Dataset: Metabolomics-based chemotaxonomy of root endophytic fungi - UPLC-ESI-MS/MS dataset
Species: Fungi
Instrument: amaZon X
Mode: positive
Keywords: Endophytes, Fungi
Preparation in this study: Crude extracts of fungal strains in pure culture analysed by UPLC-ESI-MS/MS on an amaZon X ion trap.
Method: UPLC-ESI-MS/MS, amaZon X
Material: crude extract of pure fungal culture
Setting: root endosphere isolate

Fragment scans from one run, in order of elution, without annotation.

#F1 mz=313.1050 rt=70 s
strong (>30%): 109.105 123.145 159.203 253.021 267.148 295.201
medium (5-30%): 173.051 199.100 215.159 257.124 259.068 265.931 293.083 297.069

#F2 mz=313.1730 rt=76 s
strong (>30%): 257.224 267.104 295.143 296.116
medium (5-30%): 101.022 145.071 227.231 237.277 248.272 256.022 295.319 296.343 297.059 311.075

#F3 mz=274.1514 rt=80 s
strong (>30%): 242.016
medium (5-30%): 243.038 256.042

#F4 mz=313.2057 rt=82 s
strong (>30%): 109.051 145.140 172.184 191.009 199.803 211.010 215.014 227.118 228.226 243.984 257.141 267.176 281.977 295.115

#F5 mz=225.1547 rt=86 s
strong (>30%): 100.026 164.093 165.029 177.000 179.084 188.053 189.115
medium (5-30%): 151.114 167.082 194.959 196.240 205.115 206.145 206.959

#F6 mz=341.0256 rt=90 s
strong (>30%): 143.053 147.057 171.178 172.204 229.148 229.791 264.241 265.225 296.008 312.236 320.971 322.151 323.090 323.905

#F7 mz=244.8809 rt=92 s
strong (>30%): 160.929 169.945 183.100 186.168 187.897 199.010 200.959 207.116 215.060 217.052 225.124 226.795
medium (5-30%): 208.928 226.996

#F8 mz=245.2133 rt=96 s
strong (>30%): 149.022 154.866 170.959 180.990 185.053 185.959 191.147 208.115 217.141 224.928 226.946 227.141 228.053 240.991

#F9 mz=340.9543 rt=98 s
strong (>30%): 123.102 187.084 187.928 188.812 199.147 239.142 245.178 247.231 248.256 253.116 277.042 313.129 323.157 324.060

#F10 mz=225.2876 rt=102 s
strong (>30%): 121.044 179.226 189.209 200.953 205.995
medium (5-30%): 111.022 119.084 147.115 163.022 164.968 196.177 205.083 208.083 221.990

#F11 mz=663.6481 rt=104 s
strong (>30%): 495.241 551.353 552.266 607.341
medium (5-30%): 496.147 569.949 608.297 608.501 616.610 620.666 630.272 640.687 645.749 657.711

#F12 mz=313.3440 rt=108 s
strong (>30%): 101.136 122.953 221.196 228.078 228.259 253.174 256.013 257.186 267.166 277.046 288.741 294.799 295.204 296.915

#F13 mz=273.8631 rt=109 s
strong (>30%): 119.990 144.177 230.022 242.059 254.114 254.930 255.153 256.008 257.083 257.928
medium (5-30%): 164.893 173.022 188.085 264.928

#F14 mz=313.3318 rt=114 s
strong (>30%): 109.120 111.071 178.921 199.061 215.002 227.148 267.108 268.173 270.803 283.985 295.096 296.108
medium (5-30%): 253.921 295.875

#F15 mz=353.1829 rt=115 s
strong (>30%): 165.061 198.178 214.964 257.774 281.147 285.060 294.178 334.159 334.942 336.024 336.924
medium (5-30%): 316.954 318.942 320.932

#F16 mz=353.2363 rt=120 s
strong (>30%): 165.077 214.942 280.897 307.080 307.869 316.854 333.965 334.974 335.277
medium (5-30%): 218.897 318.147 334.178 336.095 342.304

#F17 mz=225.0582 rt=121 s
strong (>30%): 111.053 147.147 148.993 158.027 164.984 179.084 181.196 187.928 189.178 204.982 206.089 208.085 208.772
medium (5-30%): 145.048

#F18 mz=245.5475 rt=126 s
strong (>30%): 107.022 119.084 120.059 130.127 148.147 159.080 161.095 181.022 186.834 199.928 227.138 228.991 231.053 243.959

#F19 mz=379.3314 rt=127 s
strong (>30%): 141.147 157.126 171.116 186.212 212.116 272.241 293.117 321.339 344.146 358.959 359.245 361.000 363.991 365.743

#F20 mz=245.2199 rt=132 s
strong (>30%): 120.089 149.152 185.240 186.181 198.948 201.137 215.022 216.116 217.080 225.212 227.077
medium (5-30%): 105.072 148.959 208.834

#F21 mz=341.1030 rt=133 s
strong (>30%): 161.046 175.022 191.116 193.973 251.126 265.289 277.189 285.164 286.272 319.016 322.240 323.182 324.011 325.012

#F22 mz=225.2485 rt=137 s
strong (>30%): 100.107 137.116 149.124 179.032 193.068
medium (5-30%): 113.990 142.988 160.053 164.865 179.866 195.061 201.949 205.094 206.002

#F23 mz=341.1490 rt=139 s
strong (>30%): 147.068 167.116 219.084 227.037 229.022 283.074 298.906 303.907 305.180 311.275 321.047 322.267 323.036 324.108

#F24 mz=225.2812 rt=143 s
strong (>30%): 122.084 165.027 179.134 196.082 205.991 207.104 207.897
medium (5-30%): 100.030 164.833 180.927 197.083 200.896 204.897 223.116

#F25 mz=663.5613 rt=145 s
strong (>30%): 495.191 551.257 552.304 607.330 608.298
medium (5-30%): 336.211 434.085 496.182 575.741 587.586 625.976 627.826 643.988 645.857

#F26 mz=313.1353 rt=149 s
strong (>30%): 123.084 159.016 210.959 227.128 228.136 239.144 250.935 253.995 267.174 277.198 293.174 294.028 295.110 297.226

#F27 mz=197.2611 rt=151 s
strong (>30%): 127.897 134.177 150.961 153.053 155.055 177.897 179.897
medium (5-30%): 112.990 123.073 138.053 151.127 157.021

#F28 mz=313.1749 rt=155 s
strong (>30%): 135.064 138.842 147.114 171.061 183.111 227.094 238.215 241.147 267.147 268.009 285.834 293.796 295.088 296.026

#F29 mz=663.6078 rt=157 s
strong (>30%): 495.186 551.253 607.288
medium (5-30%): 479.803 496.209 497.289 552.193 552.399 553.292 608.233 608.476 626.248 628.772 647.272

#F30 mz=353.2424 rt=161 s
strong (>30%): 212.959 216.959 242.147 252.114 285.031 287.053 307.305 309.116 317.021 334.208 335.205 336.173
medium (5-30%): 320.982 328.961

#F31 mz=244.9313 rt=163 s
strong (>30%): 115.147 120.005 149.147 173.156 185.147 186.162 187.023 199.006 203.084 207.209 210.208 225.000 225.741 239.803

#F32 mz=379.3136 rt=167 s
strong (>30%): 162.053 232.178 234.116 253.208 267.997 302.991 333.074 334.031 360.083 362.082 363.315 365.897 374.398 376.772

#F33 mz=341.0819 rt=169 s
strong (>30%): 109.084 203.959 261.037 265.248 280.206 320.210 321.150 322.181 323.121 329.766
medium (5-30%): 282.272 295.897 305.186 321.809

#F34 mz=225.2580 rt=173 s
strong (>30%): 121.156 181.147 196.999 207.099
medium (5-30%): 111.079 163.052 198.017 205.838 208.803
weak (<5%): 164.979

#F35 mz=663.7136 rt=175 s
strong (>30%): 551.300 607.257
medium (5-30%): 439.930 483.741 495.228 496.226 499.741 552.220 558.272 573.054 608.309 608.540 617.884 643.881

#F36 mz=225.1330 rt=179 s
strong (>30%): 100.030 124.147 127.936 152.177 167.054 180.990 201.928 205.038 206.990
medium (5-30%): 165.016 166.113 171.084 201.173 207.959

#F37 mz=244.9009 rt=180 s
strong (>30%): 188.084 201.026 201.249 215.057 217.185 225.854
medium (5-30%): 120.103 152.022 174.084 197.085 203.178 208.955 216.929 225.004

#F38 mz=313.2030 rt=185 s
strong (>30%): 145.032 177.049 178.018 188.040 212.017 227.142 255.886 257.105 283.040 285.212 294.064 294.904 295.208 297.179

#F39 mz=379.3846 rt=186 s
strong (>30%): 250.111 268.174 278.148 284.897 285.834 291.210 335.086 337.822 360.082 360.828 361.123 362.176 363.080 363.339

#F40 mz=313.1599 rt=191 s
strong (>30%): 129.053 133.090 145.063 197.105 220.181 227.159 253.139 253.897 267.106 277.176 279.020 294.178 295.101 297.104

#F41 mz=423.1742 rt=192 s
strong (>30%): 237.934 314.209 319.928 331.678 369.115 379.834 386.990 392.940 395.022 398.098 401.990 404.041 404.712 405.011

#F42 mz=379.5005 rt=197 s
strong (>30%): 136.014 268.047 315.851 320.144
medium (5-30%): 171.047 244.897 249.945 253.046 287.991 304.898 334.305 335.009 357.217 362.954

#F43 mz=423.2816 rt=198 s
strong (>30%): 261.053 297.761 323.097 352.178 355.149 358.802 377.866 380.147 395.720 400.378 404.116 405.262 406.991 414.369

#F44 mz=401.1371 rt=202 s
strong (>30%): 133.093 144.987 177.063 251.086 304.089 313.106 381.138 383.204 384.168
medium (5-30%): 147.047 194.866 299.207 357.161 363.139

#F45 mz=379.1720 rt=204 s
strong (>30%): 253.056 314.999 360.165 369.803
medium (5-30%): 157.080 189.022 251.223 266.148 267.996 333.970 339.214 352.084 359.220 361.168

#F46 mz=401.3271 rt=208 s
strong (>30%): 133.019 145.032 177.037 194.996 207.059 215.099 239.032 251.093 313.145 342.031 357.215 383.116
medium (5-30%): 356.989 384.070

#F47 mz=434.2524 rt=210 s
strong (>30%): 218.091 249.044 388.099 416.100
medium (5-30%): 142.093 192.119 219.095 221.007 250.010 275.104 331.051 389.102 415.170 417.073

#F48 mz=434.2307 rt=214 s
strong (>30%): 249.066 388.122 415.186 416.137
medium (5-30%): 192.035 194.077 218.071 332.064 346.049 352.920 372.077 391.091 401.136 417.119

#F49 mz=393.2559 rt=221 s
strong (>30%): 216.047 300.069 375.061
medium (5-30%): 301.093 333.087 343.078 361.071 362.061 376.084

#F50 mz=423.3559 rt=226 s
strong (>30%): 308.105 361.130 361.916 379.175 392.134 404.081 405.174 406.064 407.114
medium (5-30%): 157.051 198.084 306.180 376.968 405.435

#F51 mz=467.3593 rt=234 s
strong (>30%): 211.186 379.218 423.174 424.190 448.184
medium (5-30%): 149.022 153.991 255.841 361.088 371.709 405.168 447.213 447.871 450.157

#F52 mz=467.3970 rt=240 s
strong (>30%): 231.053 317.074 317.242 379.053 402.134 404.053 408.835 421.979 423.165 425.084 437.053 449.263 465.740
medium (5-30%): 424.178

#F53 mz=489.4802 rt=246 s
strong (>30%): 177.069 189.027 215.064 251.106 283.131 295.076 339.096 357.139 401.267 445.224
medium (5-30%): 207.097 220.878 239.081 383.149

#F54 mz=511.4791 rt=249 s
strong (>30%): 467.192 468.248 493.154
medium (5-30%): 193.044 305.071 317.100 319.024 361.181 411.933 423.052 449.188 475.851 480.397 492.373

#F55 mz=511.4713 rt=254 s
strong (>30%): 301.147 335.128 361.207 373.973 425.053 446.996 467.265 468.245 497.685 498.960 503.022
medium (5-30%): 246.990 341.866 423.163

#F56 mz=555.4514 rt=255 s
strong (>30%): 467.180 511.201 535.211 536.209
medium (5-30%): 243.041 405.121 423.201 449.282 468.122 493.181 534.147 537.196 538.227 553.222

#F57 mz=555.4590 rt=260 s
strong (>30%): 493.148 511.207
medium (5-30%): 295.116 361.074 362.120 375.115 405.198 423.104 425.182 467.208 470.210 512.196 512.498 537.272

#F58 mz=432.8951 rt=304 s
strong (>30%): 195.111 223.108 251.079
medium (5-30%): 196.101 224.088 397.060 413.145 414.125 415.108
weak (<5%): 251.980

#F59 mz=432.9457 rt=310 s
strong (>30%): 195.150 223.106 251.084 413.125 414.110 415.161
medium (5-30%): 299.102 327.120 353.139 369.133 385.222 395.189 397.116 416.130

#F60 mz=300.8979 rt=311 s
strong (>30%): 195.022 215.142 217.062 231.172 239.070 241.160 258.158 259.135 281.034 283.047
medium (5-30%): 158.990 199.107 242.085 272.086

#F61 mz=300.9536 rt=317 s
strong (>30%): 217.088 225.070 239.088 241.102 258.223 259.118 281.111 282.204 283.124
medium (5-30%): 227.012 231.058 240.024 257.179 265.110

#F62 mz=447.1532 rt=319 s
strong (>30%): 237.130
medium (5-30%): 181.097 209.158 238.141 265.114 427.162 428.102 429.124 430.141
weak (<5%): 283.146 411.151

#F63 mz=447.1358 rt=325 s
strong (>30%): 237.115 291.071 427.137 428.098 429.089
medium (5-30%): 209.112 293.046 307.140 309.082 319.067 335.076 351.063 411.161 430.097

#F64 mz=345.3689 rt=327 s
strong (>30%): 225.088 269.042 301.096 317.098 326.155 327.182
medium (5-30%): 196.178 230.209 243.072 280.150 287.101 308.208 309.155 322.209

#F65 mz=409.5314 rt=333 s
strong (>30%): 309.023 337.103 351.081 391.098
medium (5-30%): 281.157 310.049 323.096 338.156 363.068 365.131 392.130 394.085 399.143 399.697

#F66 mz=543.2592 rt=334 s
strong (>30%): 398.093
medium (5-30%): 253.012 338.100 399.116 483.160 524.099
weak (<5%): 400.085 525.198 526.057

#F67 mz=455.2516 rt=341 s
strong (>30%): 355.113 437.141 439.162
medium (5-30%): 329.094 337.129 356.056 357.172 395.156 409.093 419.132 420.148 435.297 436.108 438.132

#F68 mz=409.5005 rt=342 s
strong (>30%): 189.127 242.158 260.145 309.041 391.117
medium (5-30%): 226.130 259.081 271.125 281.078 310.110 323.100 337.099 392.125 399.188

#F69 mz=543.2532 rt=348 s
strong (>30%): 398.094
medium (5-30%): 253.036 338.086 399.078
weak (<5%): 483.144

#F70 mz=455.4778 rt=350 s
strong (>30%): 355.134 437.106 438.110 439.155
medium (5-30%): 356.143 373.148 379.142 383.070 395.150 397.034 399.125 411.066 419.180 436.117

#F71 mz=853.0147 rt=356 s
strong (>30%): 706.415 707.388
medium (5-30%): 398.294 708.403
weak (<5%): 399.319

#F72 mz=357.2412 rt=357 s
strong (>30%): 339.093
medium (5-30%): 303.102 321.105 340.083

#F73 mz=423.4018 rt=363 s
strong (>30%): 405.163
medium (5-30%): 332.129 335.081 406.151
weak (<5%): 333.149 407.128

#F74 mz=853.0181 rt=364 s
strong (>30%): 423.163 451.101
medium (5-30%): 405.170 424.198 452.167 453.140 706.353
weak (<5%): 707.395

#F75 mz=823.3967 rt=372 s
strong (>30%): 423.157 453.151
medium (5-30%): 389.192 390.120 391.201 392.226 393.022 421.140 424.118 435.167 451.158 803.133 804.099 821.426

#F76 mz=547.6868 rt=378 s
strong (>30%): 420.006 422.020
medium (5-30%): 232.927 234.943 292.971 359.987 362.010 421.024 460.017

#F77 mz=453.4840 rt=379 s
strong (>30%): 285.111 355.087 434.137 435.125 436.107 437.142
medium (5-30%): 299.064 313.100 337.144 393.183 395.072 397.156 409.126 417.153

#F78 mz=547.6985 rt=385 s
strong (>30%): 420.025 422.011
medium (5-30%): 232.961 292.990 359.960 362.035 421.007 460.020
weak (<5%): 360.995

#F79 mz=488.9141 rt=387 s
strong (>30%): 451.178 469.171 470.079 471.190
medium (5-30%): 215.157 227.104 245.135 283.048 389.162 443.166 445.123 452.232 453.119 455.158

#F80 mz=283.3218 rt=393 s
strong (>30%): 224.069 246.086 263.229 265.215
medium (5-30%): 131.022 209.059 212.172 227.204 237.070 242.071 243.022 247.142 253.183 262.899

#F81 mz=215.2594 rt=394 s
strong (>30%): 197.097
medium (5-30%): 157.121 169.103 171.102 173.051 182.124

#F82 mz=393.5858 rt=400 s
strong (>30%): 293.081 375.148 377.140 378.084
medium (5-30%): 237.052 265.100 294.048 307.109 321.093 331.198 333.109 335.107 337.140 349.136

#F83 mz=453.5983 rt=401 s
strong (>30%): 285.105
medium (5-30%): 286.121 355.119 356.046 377.153 395.161 417.082 435.131 437.127
weak (<5%): 267.085 275.126 396.072 434.079 436.197

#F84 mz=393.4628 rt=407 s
strong (>30%): 375.151 377.089
medium (5-30%): 175.105 289.072 291.068 293.122 329.149 335.104 347.157 349.140 357.138 374.130 376.124 378.069

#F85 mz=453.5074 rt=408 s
strong (>30%): 285.123 435.118
medium (5-30%): 286.109 295.148 355.106 356.013 377.076 381.121 393.137 395.148 409.184 434.245 436.154 437.126

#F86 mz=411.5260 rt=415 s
strong (>30%): 333.146 351.131 393.127
medium (5-30%): 227.101 243.114 291.097 315.108 347.109 353.080 365.145 375.199 392.182 394.196 395.107

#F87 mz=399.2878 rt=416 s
strong (>30%): 379.172 380.158 381.194
medium (5-30%): 229.162 245.163 315.174 321.148 333.162 339.132 351.194 353.188 361.179 362.160 363.136

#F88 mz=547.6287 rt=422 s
strong (>30%): 420.006 422.016
medium (5-30%): 232.918 292.963 359.976 361.999 421.039 460.036
weak (<5%): 234.897 294.930 360.970 462.023

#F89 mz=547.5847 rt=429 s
strong (>30%): 420.021 421.991
medium (5-30%): 232.951 292.917 360.005 362.016 421.018 460.054
weak (<5%): 462.035

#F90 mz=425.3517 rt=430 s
strong (>30%): 407.192 408.204
medium (5-30%): 291.174 355.065 363.162 380.122 406.192 409.180
weak (<5%): 237.090 267.031 273.150 285.186 286.165 381.073

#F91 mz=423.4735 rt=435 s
strong (>30%): 405.147
medium (5-30%): 285.149 379.116 387.176 406.145 407.202
weak (<5%): 361.133 380.194
